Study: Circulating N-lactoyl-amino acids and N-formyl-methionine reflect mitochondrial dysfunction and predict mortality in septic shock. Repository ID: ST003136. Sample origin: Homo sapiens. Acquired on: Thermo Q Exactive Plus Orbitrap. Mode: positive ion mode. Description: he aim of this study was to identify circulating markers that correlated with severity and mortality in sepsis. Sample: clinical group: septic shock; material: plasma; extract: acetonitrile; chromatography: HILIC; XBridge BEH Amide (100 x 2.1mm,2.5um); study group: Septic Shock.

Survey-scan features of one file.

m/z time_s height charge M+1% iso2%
220.044 174 8.9e5 1 6 -
87.055 174 8.8e5 - - -
221.065 174 4.6e5 - - -
687.194 174 4.2e5 1 29 -
160.108 174 1.9e5 - - -
360.274 174 1.7e5 1 25 -
759.172 174 1.4e5 1 37 -
261.071 174 1.4e5 - - -
131.045 174 1.3e5 - - -
128.046 174 1.3e5 - - -
199.059 174 9.5e4 - - -
657.233 174 8.9e4 - - -
143.082 175 1.0e6 1 7 -
556.147 175 2.6e5 1 32 -
161.092 175 2.5e5 - - -
125.071 175 2.4e5 - - -
432.311 175 2.3e5 - - -
472.303 175 2.2e5 1 33 -
551.192 175 2.2e5 1 27 -
517.092 175 2.0e5 - - -
132.077 175 1.5e5 - - -
534.165 175 1.5e5 - - -
129.066 175 1.2e5 - - -
316.194 175 1.0e5 - - -
106.063 175 9.4e4 - - -
661.259 175 9.2e4 - - -
219.109 175 8.8e4 - - -
533.323 175 8.1e4 - - -
171.077 175 7.8e4 - - -
190.050 176 1.4e6 1 11 -
271.165 176 1.2e6 - - -
230.096 176 8.3e5 1 12 5
621.267 176 7.4e5 1 37 7
286.015 176 6.0e5 1 10 -
168.102 176 5.3e5 1 11 -
194.085 176 3.3e5 - - -
230.048 176 3.3e5 - - -
479.229 176 2.0e5 - - -
205.118 176 1.9e5 - - -
639.277 176 1.8e5 1 42 -
